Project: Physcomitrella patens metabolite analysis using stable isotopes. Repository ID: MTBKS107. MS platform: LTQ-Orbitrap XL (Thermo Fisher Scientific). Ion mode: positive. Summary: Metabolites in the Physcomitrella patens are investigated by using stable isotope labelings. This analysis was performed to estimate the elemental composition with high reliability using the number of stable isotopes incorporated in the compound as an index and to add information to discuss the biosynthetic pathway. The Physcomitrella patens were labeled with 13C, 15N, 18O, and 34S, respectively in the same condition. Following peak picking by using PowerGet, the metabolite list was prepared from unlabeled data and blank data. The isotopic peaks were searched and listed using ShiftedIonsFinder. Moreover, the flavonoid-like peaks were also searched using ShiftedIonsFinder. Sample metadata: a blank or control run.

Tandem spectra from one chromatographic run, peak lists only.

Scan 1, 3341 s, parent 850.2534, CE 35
very strong at m/z 815.266; 355.086.
strong at m/z 814.126; 281.163.
medium at m/z 356.016; 370.992; 502.935; 496.308; 444.885; 266.930; 341.092; 576.227; 429.044; 518.977; 578.517; 503.998; 495.410; 577.336.

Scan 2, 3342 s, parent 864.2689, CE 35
very strong at m/z 355.131.
strong at m/z 281.156; 370.984; 444.819; 341.060; 267.057; 429.030.
medium at m/z 503.065; 251.115; 814.575; 325.041; 502.433; 265.080; 813.600.
weak at m/z 297.023; 415.106; 518.915; 249.164.

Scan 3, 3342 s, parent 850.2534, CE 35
very strong at m/z 816.593; 815.469; 355.021.
strong at m/z 356.078; 357.166.
medium at m/z 814.387; 267.230; 429.173; 370.871; 372.028; 341.011; 283.006; 577.560; 446.005; 445.068; 280.952; 593.554; 497.536.

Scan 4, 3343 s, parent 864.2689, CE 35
very strong at m/z 355.008.
strong at m/z 370.873; 281.150; 428.894; 444.963; 340.991; 356.042.
medium at m/z 267.084; 502.787; 324.990; 814.697; 371.853; 446.046; 297.043; 430.110; 814.011; 815.629; 251.010.

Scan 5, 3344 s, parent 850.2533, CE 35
very strong at m/z 355.062.
strong at m/z 814.513; 281.088; 444.849; 502.823.
medium at m/z 370.981; 428.971; 341.046; 267.083; 576.592; 518.768; 813.734; 325.120; 251.126; 495.410.
weak at m/z 297.037; 265.133.

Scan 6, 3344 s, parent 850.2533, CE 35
very strong at m/z 815.100; 355.074; 814.235.
strong at m/z 281.165; 429.032; 815.718; 444.887; 267.012; 496.445.
medium at m/z 340.990; 356.177; 502.869; 578.465; 495.316; 371.268; 445.985; 518.810; 576.457.

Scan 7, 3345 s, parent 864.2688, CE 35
very strong at m/z 355.034.
strong at m/z 281.107; 444.956; 428.994; 371.016; 341.111; 267.013.
medium at m/z 325.052; 502.830; 814.303; 250.997; 518.962; 265.099; 370.387; 297.198.
weak at m/z 298.693; 415.073; 339.190.

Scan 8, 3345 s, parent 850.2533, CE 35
very strong at m/z 815.904; 816.604.
strong at m/z 355.974; 354.967.
medium at m/z 281.162; 357.110; 370.883; 428.980; 267.128; 503.783; 445.881; 593.611; 341.150; 579.727; 269.209; 444.482; 817.336; 504.814.

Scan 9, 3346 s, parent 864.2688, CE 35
very strong at m/z 355.021.
strong at m/z 370.972; 444.979; 281.068; 428.843; 341.014.
medium at m/z 267.002; 356.097; 814.320; 503.030; 325.073; 371.952; 251.106; 282.183; 430.023; 518.858; 296.993; 445.950.

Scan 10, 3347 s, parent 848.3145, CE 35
very strong at m/z 355.000; 814.447.
strong at m/z 281.135; 444.848.
medium at m/z 370.997; 428.935; 502.887; 267.051; 341.118; 576.607; 518.814; 325.124; 495.444; 251.112.
weak at m/z 577.364; 249.021; 296.940; 502.208.

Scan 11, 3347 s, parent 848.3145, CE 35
very strong at m/z 815.473; 355.043; 814.373.
strong at m/z 280.985; 370.972.
medium at m/z 429.043; 340.968; 496.440; 502.857; 267.077; 356.159; 495.383; 282.123; 577.869; 429.968; 576.611; 251.120; 444.996.

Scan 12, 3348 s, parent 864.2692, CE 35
very strong at m/z 355.054.
strong at m/z 281.150; 370.999; 444.950; 341.126; 429.036; 267.173.
medium at m/z 502.812; 325.003; 814.326; 296.944; 518.575; 251.047; 265.005.
weak at m/z 285.005; 576.308; 576.970.

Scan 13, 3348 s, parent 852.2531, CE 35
very strong at m/z 816.739; 355.142; 815.331.
strong at m/z 816.094; 281.169.
medium at m/z 446.867; 356.143; 267.056; 578.074; 429.308; 370.753; 357.101; 496.539; 833.420; 282.242; 818.090; 431.127; 579.887.

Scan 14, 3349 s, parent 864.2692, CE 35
very strong at m/z 355.049.
strong at m/z 281.083; 370.910; 444.828.
medium at m/z 429.026; 267.044; 341.143; 356.060; 502.825; 325.090; 372.016; 251.090; 815.483; 814.341; 445.884; 282.188; 576.549; 518.815.

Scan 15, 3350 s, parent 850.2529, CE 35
very strong at m/z 355.015; 814.437.
strong at m/z 281.163; 444.862.
medium at m/z 370.899; 429.022; 503.064; 267.059; 341.072; 576.867; 518.794; 502.447; 325.130; 813.409; 251.008.
weak at m/z 296.965; 495.361; 592.482.

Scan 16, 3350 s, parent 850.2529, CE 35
very strong at m/z 355.116; 815.369; 814.019.
strong at m/z 814.757; 356.118; 495.553; 577.666; 281.058.
medium at m/z 341.013; 578.529; 428.953; 496.426; 444.955; 267.052; 370.887; 833.415; 502.859; 445.890.

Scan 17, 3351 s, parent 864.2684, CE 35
very strong at m/z 355.133.
strong at m/z 281.095; 428.898; 370.938; 267.005; 444.813; 341.018.
medium at m/z 502.751; 325.096; 814.480; 248.910; 519.036; 265.196.
weak at m/z 576.559; 415.129; 296.890; 327.042; 251.005.

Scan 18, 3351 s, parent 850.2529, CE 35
very strong at m/z 815.660; 816.487.
strong at m/z 355.172; 356.007; 814.790.
medium at m/z 370.926; 429.031; 503.568; 445.013; 430.064; 266.931; 280.949; 799.882; 297.927; 357.076; 431.123; 250.982; 577.538.

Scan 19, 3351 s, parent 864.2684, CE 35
very strong at m/z 355.050.
strong at m/z 281.122; 370.869; 444.965; 428.974; 267.050.
medium at m/z 341.019; 502.877; 325.113; 356.141; 814.169; 251.121; 297.014; 518.721; 429.879; 282.221.
weak at m/z 371.919; 446.054.

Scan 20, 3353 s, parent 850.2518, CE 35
very strong at m/z 355.068; 814.445.
strong at m/z 281.118; 444.844; 370.887; 502.780.
medium at m/z 429.047; 341.115; 267.112; 576.739; 518.712; 576.088; 813.680; 324.999.
weak at m/z 296.900; 265.092; 250.986; 495.355.

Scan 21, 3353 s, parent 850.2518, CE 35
very strong at m/z 355.076; 815.389; 814.441.
strong at m/z 496.229; 355.971; 281.250; 577.232.
medium at m/z 428.943; 267.161; 444.847; 578.269; 502.828; 251.057; 282.106; 813.768; 341.127; 370.935; 429.978.

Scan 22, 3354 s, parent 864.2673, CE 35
very strong at m/z 355.009.
strong at m/z 281.164; 444.945; 370.882; 341.114; 267.122; 429.031.
medium at m/z 502.836; 325.070; 814.432; 251.077; 265.185; 248.856; 518.932; 297.036.
weak at m/z 327.008; 358.271; 414.874.

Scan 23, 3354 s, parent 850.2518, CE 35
very strong at m/z 816.356; 815.301.
strong at m/z 355.086; 355.985; 357.086.
medium at m/z 341.027; 430.150; 281.254; 445.851; 267.108; 429.117; 503.045; 496.590; 519.727; 444.872; 282.308; 371.149; 490.842.

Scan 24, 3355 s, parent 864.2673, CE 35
very strong at m/z 355.004.
strong at m/z 281.129; 444.905; 370.929; 267.071; 428.966.
medium at m/z 341.126; 356.110; 814.302; 502.662; 503.281; 430.081; 296.862; 325.017; 445.951; 282.127; 371.800; 250.923.

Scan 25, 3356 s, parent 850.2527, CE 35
very strong at m/z 355.060; 814.467.
strong at m/z 281.112; 429.021.
medium at m/z 444.938; 370.876; 502.981; 267.145; 341.119; 576.763; 576.152; 813.502; 519.011; 296.972; 324.972; 251.006.
weak at m/z 495.354; 249.165.

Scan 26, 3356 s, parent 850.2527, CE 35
very strong at m/z 355.106; 814.863.
strong at m/z 815.732; 281.149.
medium at m/z 429.082; 356.142; 429.996; 502.882; 266.797; 814.022; 503.944; 445.926; 577.790; 495.359; 341.207; 370.914; 518.862; 496.389.

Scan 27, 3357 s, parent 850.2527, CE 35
very strong at m/z 815.466; 816.468.
strong at m/z 355.243.
medium at m/z 281.075; 814.450; 503.044; 357.063; 356.068; 371.995; 267.012; 430.070; 578.477; 370.927; 447.012; 504.106; 429.086; 579.332; 834.136.

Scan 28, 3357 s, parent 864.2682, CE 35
very strong at m/z 355.064.
strong at m/z 281.055; 370.879; 428.909; 341.131; 445.092.
medium at m/z 266.986; 325.000; 502.804; 814.402; 251.011; 444.436; 296.975; 249.151.
weak at m/z 576.109; 265.101; 415.039; 295.032.

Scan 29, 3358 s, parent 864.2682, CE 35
very strong at m/z 355.071.
strong at m/z 281.101; 370.880; 444.876; 428.961; 341.023; 267.055.
medium at m/z 356.096; 502.802; 814.198; 325.024; 372.020; 265.172; 430.141; 251.082; 814.889; 445.848; 518.705.

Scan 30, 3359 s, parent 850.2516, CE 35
very strong at m/z 355.071; 814.495.
strong at m/z 281.168; 444.998; 429.079; 370.914; 502.838.
medium at m/z 266.994; 341.042; 576.423; 518.779; 251.171; 325.030; 296.945; 813.462.
weak at m/z 249.020; 815.552; 265.049.

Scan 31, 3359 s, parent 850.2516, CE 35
very strong at m/z 814.506; 355.033.
strong at m/z 815.586; 444.967.
medium at m/z 281.068; 502.939; 813.769; 578.407; 356.111; 429.055; 370.848; 577.376; 341.123; 576.387; 371.705; 267.151; 282.202; 495.280.

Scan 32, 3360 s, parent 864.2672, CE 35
very strong at m/z 355.030.
strong at m/z 370.914; 281.130; 444.980; 429.031; 267.048; 341.085.
medium at m/z 502.933; 814.213; 325.107; 251.043; 265.120; 327.044; 518.982; 576.490.
weak at m/z 297.027; 249.003; 444.363.

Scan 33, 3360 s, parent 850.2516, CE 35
very strong at m/z 815.701.
strong at m/z 355.104; 816.557; 444.956; 356.226.
medium at m/z 814.951; 429.137; 266.997; 497.562; 281.231; 579.612; 430.056; 282.120; 372.902; 357.196; 578.180; 502.916; 370.984.

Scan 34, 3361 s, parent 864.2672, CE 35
very strong at m/z 355.019.
strong at m/z 281.002; 370.939; 444.882; 267.013; 429.016.
medium at m/z 356.116; 502.857; 340.994; 325.137; 815.515; 814.498; 282.090; 251.103; 429.954; 446.046; 297.012; 503.967.

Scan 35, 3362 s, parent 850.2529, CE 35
very strong at m/z 355.018.
strong at m/z 814.646; 281.161; 502.809; 429.031.
medium at m/z 370.977; 444.886; 267.047; 341.111; 813.862; 576.528; 324.982; 518.922; 495.366.
weak at m/z 251.109; 297.112; 249.092; 264.999.

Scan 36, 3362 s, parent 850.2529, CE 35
very strong at m/z 355.107; 815.494; 814.437.
strong at m/z 444.912; 578.375; 281.190; 428.908; 496.339; 370.991; 576.888.
medium at m/z 356.002; 266.953; 503.264; 371.958; 495.241; 282.171; 445.891; 341.110.

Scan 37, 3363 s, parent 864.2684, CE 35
very strong at m/z 355.056.
strong at m/z 444.861; 370.865; 281.114; 428.981.
medium at m/z 267.062; 341.071; 502.721; 325.055; 814.346; 518.778; 250.988; 265.114.
weak at m/z 297.027; 415.112; 284.939; 327.152.

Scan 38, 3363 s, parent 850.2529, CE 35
very strong at m/z 816.002; 815.260; 355.166; 816.753.
strong at m/z 356.203; 281.104.
medium at m/z 503.895; 445.908; 282.067; 446.795; 430.332; 282.904; 444.741; 496.380; 792.859; 357.255; 429.292; 268.967.

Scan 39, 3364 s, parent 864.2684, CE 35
very strong at m/z 355.032.
strong at m/z 281.055; 444.939; 370.928; 428.986; 267.040.
medium at m/z 340.983; 502.817; 814.406; 356.071; 325.113; 815.658; 251.078; 576.730; 518.879; 265.091; 371.932.
weak at m/z 282.130.

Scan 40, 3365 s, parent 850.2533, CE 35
very strong at m/z 355.048.
strong at m/z 814.589; 281.071; 502.793; 444.875.
medium at m/z 370.965; 428.965; 341.055; 267.078; 813.933; 576.532; 518.855; 324.992.
weak at m/z 251.096; 265.106; 495.415; 592.332.

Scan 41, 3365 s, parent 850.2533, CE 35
very strong at m/z 814.526; 355.060; 815.630.
strong at m/z 281.156; 428.888.
medium at m/z 578.550; 370.944; 356.091; 502.702; 518.755; 577.640; 445.815; 341.119; 445.040; 576.692; 495.404; 250.926; 371.979.

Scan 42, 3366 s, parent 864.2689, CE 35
very strong at m/z 355.019.
strong at m/z 370.911; 281.099; 429.002; 267.029; 341.026; 444.951.
medium at m/z 503.093; 814.461; 251.137; 265.079; 325.178; 249.077; 502.484.
weak at m/z 518.865; 415.065.

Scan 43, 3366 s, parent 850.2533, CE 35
very strong at m/z 815.933; 815.177; 355.161.
strong at m/z 816.696; 356.160; 281.055; 429.088.
medium at m/z 444.893; 267.172; 282.100; 445.923; 430.101; 504.125; 503.519; 370.967; 357.119; 371.935; 577.556.

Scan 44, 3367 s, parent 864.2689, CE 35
very strong at m/z 355.029.
strong at m/z 371.001; 281.096; 444.981; 267.088; 341.107.
medium at m/z 428.929; 356.102; 502.891; 445.859; 814.437; 325.101; 815.420; 297.015; 372.003; 430.068; 282.138; 518.875.

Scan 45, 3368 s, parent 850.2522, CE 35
very strong at m/z 355.025; 814.461.
strong at m/z 281.060; 444.832; 502.762; 370.929.
medium at m/z 428.991; 267.015; 341.044; 576.681; 518.831; 325.092; 813.437; 251.022; 592.720.
weak at m/z 296.926; 249.134; 265.176.

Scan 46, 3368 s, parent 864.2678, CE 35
very strong at m/z 355.132.
strong at m/z 370.905; 281.030; 429.122; 341.102; 445.004; 267.038.
medium at m/z 502.946; 325.126; 251.116; 296.959; 265.039; 518.514; 814.583; 326.870.
weak at m/z 415.075; 249.053; 576.701.

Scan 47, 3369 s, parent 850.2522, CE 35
very strong at m/z 354.986; 814.390; 815.703.
strong at m/z 281.068; 356.098; 578.417; 370.908; 502.875; 267.029; 428.729; 444.914; 341.124.
medium at m/z 496.286; 576.298; 251.014; 783.515; 495.047; 371.908.

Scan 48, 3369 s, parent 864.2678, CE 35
very strong at m/z 355.043.
strong at m/z 281.105; 370.889; 444.924; 341.043; 428.849.
medium at m/z 266.994; 502.828; 814.602; 356.094; 251.110; 815.645; 518.755; 324.976; 576.420; 445.938; 414.897; 430.113.

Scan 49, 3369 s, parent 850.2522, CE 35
very strong at m/z 816.111; 815.311; 355.076.
strong at m/z 356.128; 816.857.
medium at m/z 445.334; 282.172; 497.404; 267.179; 357.062; 577.692; 503.926; 281.183; 342.101; 341.200; 446.360; 430.955; 502.841.

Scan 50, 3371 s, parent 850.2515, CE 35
very strong at m/z 355.137.
strong at m/z 814.440; 281.045; 444.879.
medium at m/z 370.903; 502.903; 428.952; 341.037; 267.033; 576.680; 325.130; 813.547; 518.697.
weak at m/z 495.423; 251.040; 296.968; 249.146; 265.094.

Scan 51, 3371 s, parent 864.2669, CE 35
very strong at m/z 355.042.
strong at m/z 281.057; 444.915; 370.957; 429.024; 341.097; 267.084.
medium at m/z 502.916; 325.119; 814.179; 251.071; 265.112; 370.334; 249.203.
weak at m/z 518.553; 297.066; 415.082; 327.065.

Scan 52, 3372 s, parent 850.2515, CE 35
very strong at m/z 815.650; 814.481; 355.006.
strong at m/z 356.178; 281.165.
medium at m/z 495.438; 428.781; 370.981; 444.913; 341.063; 502.848; 576.908; 282.154; 429.412; 503.963; 267.037; 496.736; 430.071.

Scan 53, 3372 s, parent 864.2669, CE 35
very strong at m/z 355.060.
strong at m/z 370.904; 281.072; 444.909; 266.962; 428.927.
medium at m/z 341.092; 356.087; 502.783; 814.686; 250.998; 325.014; 371.999; 445.878; 429.961; 282.163; 503.934; 576.688.

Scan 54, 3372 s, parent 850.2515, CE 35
very strong at m/z 816.671; 815.299; 355.129.
strong at m/z 816.043; 356.127; 357.188; 281.102.
medium at m/z 370.982; 502.929; 578.201; 282.147; 431.024; 444.790; 503.718; 430.002; 663.757; 579.557; 266.035.

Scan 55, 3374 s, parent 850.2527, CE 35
very strong at m/z 355.108; 814.469.
strong at m/z 281.114; 370.939.
medium at m/z 428.990; 445.064; 267.092; 341.139; 503.103; 576.706; 502.503; 325.141; 518.819; 444.447; 251.046.
weak at m/z 296.971; 575.938; 265.121.

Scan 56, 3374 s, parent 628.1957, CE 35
very strong at m/z 355.081; 371.095; 610.185.
strong at m/z 592.285; 223.065; 267.117; 592.945; 444.971; 609.213; 207.031.
medium at m/z 428.938; 191.010; 225.004; 415.039; 444.286.
weak at m/z 251.262; 375.258; 405.432.

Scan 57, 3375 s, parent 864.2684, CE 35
very strong at m/z 355.117.
strong at m/z 370.892; 281.116; 444.867; 428.980; 340.958; 266.971.
medium at m/z 502.772; 814.488; 325.117; 250.997; 518.943; 284.882; 327.063.
weak at m/z 297.052; 415.041; 576.315.

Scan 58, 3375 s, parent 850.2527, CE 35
very strong at m/z 814.508; 815.541; 355.019.
strong at m/z 444.741; 355.920; 281.029.
medium at m/z 496.545; 495.252; 577.859; 249.136; 267.115; 428.964; 251.093; 341.227; 297.070; 576.678; 502.495; 267.947.

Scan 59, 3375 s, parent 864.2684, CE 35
very strong at m/z 355.055.
strong at m/z 370.926; 281.173; 444.891; 428.945.
medium at m/z 267.064; 341.017; 814.616; 356.041; 502.902; 325.127; 282.062; 372.007; 518.832; 250.954; 576.754; 429.994; 446.096.

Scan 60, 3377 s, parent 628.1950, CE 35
very strong at m/z 370.922.
strong at m/z 444.957; 355.028; 223.139; 592.653.
medium at m/z 207.106; 267.101; 191.100.
weak at m/z 428.934; 296.906; 591.784.
